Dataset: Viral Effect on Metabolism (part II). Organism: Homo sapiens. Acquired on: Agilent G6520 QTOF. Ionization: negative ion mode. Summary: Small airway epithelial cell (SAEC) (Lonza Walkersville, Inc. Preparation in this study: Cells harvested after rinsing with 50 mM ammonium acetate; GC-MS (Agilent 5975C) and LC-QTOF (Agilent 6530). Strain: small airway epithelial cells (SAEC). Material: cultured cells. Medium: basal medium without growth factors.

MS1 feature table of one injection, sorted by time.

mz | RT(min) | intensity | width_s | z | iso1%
463.285 | 24.16 | 1.3e3 | 16 | - | -
489.291 | 24.16 | 1.1e3 | 7 | - | -
271.078 | 24.19 | 2.3e3 | 105 | - | -
395.868 | 24.19 | 1.8e3 | 217 | - | -
286.100 | 24.21 | 1.3e3 | 61 | - | -
357.997 | 24.21 | 1.2e3 | 31 | - | -
263.104 | 24.21 | 1.1e3 | 54 | - | -
419.268 | 24.22 | 1.2e3 | 30 | - | -
609.353 | 24.24 | 1.8e3 | 74 | - | -
318.889 | 24.26 | 1.4e3 | 164 | - | -
112.986 | 24.26 | 1.2e3 | 29 | - | -
489.300 | 24.26 | 1.1e3 | 6 | - | -
132.936 | 24.27 | 2.5e3 | 430 | - | -
272.032 | 24.27 | 1.2e3 | 43 | - | -
518.849 | 24.27 | 1.2e3 | 91 | - | -
286.048 | 24.29 | 2.1e3 | 264 | - | -
418.250 | 24.29 | 1.3e3 | 41 | - | -
369.102 | 24.29 | 1.2e3 | 29 | - | -
191.020 | 24.31 | 1.5e3 | 32 | - | -
263.040 | 24.32 | 1.7e3 | 25 | - | -
255.018 | 24.32 | 1.3e3 | 5 | - | -
130.994 | 24.32 | 1.2e3 | 17 | - | -
196.905 | 24.34 | 1.9e3 | 18 | - | -
254.907 | 24.34 | 1.3e3 | 84 | - | -
176.979 | 24.34 | 1.3e3 | 6 | - | -
287.045 | 24.36 | 1.3e3 | 65 | - | -
372.864 | 24.36 | 1.2e3 | 23 | - | -
398.863 | 24.37 | 1.6e3 | 238 | - | -
364.889 | 24.37 | 1.3e3 | 47 | - | -
334.145 | 24.37 | 1.2e3 | 39 | - | -
276.224 | 24.39 | 1.8e3 | 14 | - | -
215.036 | 24.44 | 1.2e3 | 217 | - | -
273.023 | 24.44 | 1.1e3 | 13 | - | -
270.882 | 24.46 | 2.0e3 | 169 | - | -
475.841 | 24.46 | 1.5e3 | 204 | - | -
211.064 | 24.46 | 1.3e3 | 134 | - | -
256.960 | 24.46 | 1.2e3 | 79 | - | -
205.056 | 24.47 | 1.7e3 | 18 | - | -
281.250 | 24.49 | 2.4e3 | 6 | - | -
957.969 | 24.49 | 2.4e3 | 7 | - | -
